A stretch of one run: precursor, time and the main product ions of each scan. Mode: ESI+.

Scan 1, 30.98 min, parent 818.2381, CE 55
mz=66.9008 i=839
mz=73.4278 i=999
mz=90.3653 i=957
mz=178.6677 i=970

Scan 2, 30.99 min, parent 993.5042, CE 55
mz=69.3615 i=938
mz=88.1639 i=851
mz=96.7764 i=919
mz=98.5921 i=967
mz=200.4643 i=892
mz=330.8819 i=999

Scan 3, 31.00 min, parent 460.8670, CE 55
mz=57.2365 i=894
mz=61.1473 i=911
mz=61.4189 i=754
mz=62.0432 i=999
mz=85.4076 i=740
mz=86.0483 i=727
mz=90.6546 i=747
mz=123.7618 i=839
mz=138.6150 i=854

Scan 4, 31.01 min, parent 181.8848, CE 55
mz=83.9912 i=767
mz=136.0398 i=967
mz=170.0467 i=999
mz=179.9268 i=835

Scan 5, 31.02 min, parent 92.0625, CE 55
mz=51.3842 i=840
mz=56.0888 i=880
mz=59.9674 i=916
mz=79.5503 i=999
mz=84.4448 i=857
mz=86.7737 i=931

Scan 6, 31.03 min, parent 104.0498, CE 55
mz=69.8155 i=999
mz=70.5472 i=779
mz=73.6716 i=831
mz=78.1836 i=793
mz=78.3201 i=928
mz=91.1072 i=898
mz=93.3509 i=891

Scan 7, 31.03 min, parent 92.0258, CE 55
mz=61.1957 i=794
mz=69.4771 i=999
mz=70.9198 i=784
mz=76.2296 i=818
mz=79.2429 i=963

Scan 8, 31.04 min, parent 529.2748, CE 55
mz=59.8876 i=611
mz=62.9640 i=646
mz=164.1272 i=834
mz=380.0534 i=999

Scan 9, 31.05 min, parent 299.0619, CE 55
mz=54.5573 i=773
mz=56.7033 i=699
mz=58.3491 i=741
mz=66.3193 i=931
mz=75.7246 i=845
mz=109.5658 i=863
mz=116.6178 i=907
mz=215.8785 i=999
mz=230.4286 i=935

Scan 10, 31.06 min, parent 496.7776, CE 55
mz=50.9201 i=693
mz=54.7527 i=719
mz=62.2914 i=717
mz=65.2382 i=786
mz=66.5331 i=726
mz=68.2379 i=765
mz=76.8254 i=833
mz=87.5651 i=904
mz=87.8627 i=717
mz=88.1569 i=736
mz=410.6840 i=999

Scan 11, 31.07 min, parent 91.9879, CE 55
mz=56.4368 i=835
mz=58.9969 i=692
mz=61.3281 i=759
mz=84.9341 i=883
mz=89.1196 i=999

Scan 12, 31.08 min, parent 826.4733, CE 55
mz=147.1342 i=999
mz=175.8844 i=837
mz=388.9366 i=903
mz=399.3969 i=782
mz=492.5561 i=887
mz=511.5876 i=879

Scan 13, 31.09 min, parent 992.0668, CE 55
mz=77.1112 i=941
mz=96.9110 i=938
mz=154.1698 i=920
mz=508.4191 i=999

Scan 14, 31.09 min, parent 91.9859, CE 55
mz=54.3922 i=961
mz=54.8719 i=945
mz=81.1567 i=999

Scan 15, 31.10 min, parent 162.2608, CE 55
mz=50.1073 i=729
mz=52.8510 i=719
mz=55.2462 i=869
mz=58.7877 i=721
mz=63.3743 i=999
mz=66.3714 i=754
mz=67.0509 i=909
mz=92.2400 i=962

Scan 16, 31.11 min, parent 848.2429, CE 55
mz=284.9012 i=899
mz=387.4094 i=774
mz=545.9528 i=707
mz=632.1866 i=824
mz=802.5117 i=999

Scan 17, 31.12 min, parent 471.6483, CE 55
mz=53.2355 i=665
mz=59.1744 i=706
mz=61.3419 i=713
mz=84.5488 i=710
mz=118.3952 i=832
mz=154.5024 i=897
mz=175.0003 i=894
mz=200.3405 i=770
mz=399.2730 i=999
mz=464.4413 i=963

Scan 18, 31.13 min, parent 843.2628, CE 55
mz=171.7929 i=952
mz=216.0460 i=999
mz=387.2068 i=998
mz=458.9650 i=939

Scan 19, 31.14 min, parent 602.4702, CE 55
mz=83.9880 i=653
mz=88.9736 i=679
mz=143.8698 i=651
mz=166.2103 i=999
mz=368.2856 i=702

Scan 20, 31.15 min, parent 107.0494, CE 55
mz=54.8977 i=728
mz=55.9742 i=651
mz=55.9869 i=823
mz=56.9072 i=733
mz=58.9523 i=690
mz=61.0081 i=923
mz=61.8977 i=982
mz=65.0947 i=696
mz=65.9283 i=999
mz=66.9116 i=812
mz=67.0895 i=791
mz=69.9926 i=890
mz=70.9269 i=885
mz=76.9101 i=727
mz=80.0709 i=777
mz=80.9410 i=851
mz=86.0205 i=932
mz=86.0464 i=935
mz=86.9081 i=788
mz=100.8551 i=988

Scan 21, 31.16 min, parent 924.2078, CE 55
mz=102.8624 i=742
mz=145.0673 i=736
mz=339.1199 i=999
mz=499.5102 i=754
mz=892.5434 i=822

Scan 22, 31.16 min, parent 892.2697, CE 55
mz=111.0194 i=845
mz=165.0849 i=816
mz=262.0276 i=999
mz=321.0497 i=916

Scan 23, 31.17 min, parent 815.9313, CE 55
mz=105.1259 i=757
mz=112.9718 i=959
mz=339.8650 i=784
mz=344.0328 i=760
mz=758.1820 i=999

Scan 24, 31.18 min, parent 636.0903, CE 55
mz=52.0637 i=690
mz=56.6747 i=756
mz=58.3229 i=755
mz=63.1904 i=761
mz=91.6151 i=795
mz=93.2636 i=927
mz=193.2956 i=999
mz=222.6330 i=870
mz=258.3973 i=798
mz=272.5354 i=871
mz=354.7931 i=945
mz=459.3868 i=959

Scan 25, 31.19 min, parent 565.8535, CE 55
mz=65.0841 i=810
mz=66.9367 i=806
mz=152.0674 i=898
mz=192.8086 i=999

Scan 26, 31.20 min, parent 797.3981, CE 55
mz=56.7414 i=618
mz=77.4245 i=741
mz=90.6847 i=706
mz=96.1835 i=857
mz=122.7736 i=779
mz=132.2606 i=775
mz=150.2151 i=817
mz=269.9805 i=823
mz=481.6428 i=999

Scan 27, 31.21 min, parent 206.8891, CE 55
mz=57.5093 i=833
mz=58.9239 i=999
mz=59.4396 i=836

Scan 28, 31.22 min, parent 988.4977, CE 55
mz=79.9599 i=998
mz=178.7959 i=840
mz=320.3012 i=999
mz=414.5066 i=954

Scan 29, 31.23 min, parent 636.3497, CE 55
mz=58.9995 i=999
mz=192.1396 i=833
mz=222.2630 i=945
mz=235.8811 i=878
mz=237.8344 i=939
mz=455.4799 i=815
mz=461.7390 i=801
mz=462.2312 i=954

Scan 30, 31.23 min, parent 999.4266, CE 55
mz=74.9111 i=755
mz=180.1003 i=797
mz=247.8469 i=999
mz=325.8277 i=807
mz=577.6119 i=815
mz=687.4587 i=922

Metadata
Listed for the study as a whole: Human (Intestinal bacteria), Mouse (Intestinal bacteria), Bacteroides (B.fragilis and B.thetaiotaomicron)
Mass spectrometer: Thermo Q-Exactive HF
Preparation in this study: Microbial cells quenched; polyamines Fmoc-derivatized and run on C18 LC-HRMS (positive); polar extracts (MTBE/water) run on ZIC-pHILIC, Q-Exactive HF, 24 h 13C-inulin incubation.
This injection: material: microbial cells; treatment: 13C-labelled inulin tracer; time: 24 h; method: Fmoc-derivatization-LC-HRMS; sample source: Human feces
Dataset: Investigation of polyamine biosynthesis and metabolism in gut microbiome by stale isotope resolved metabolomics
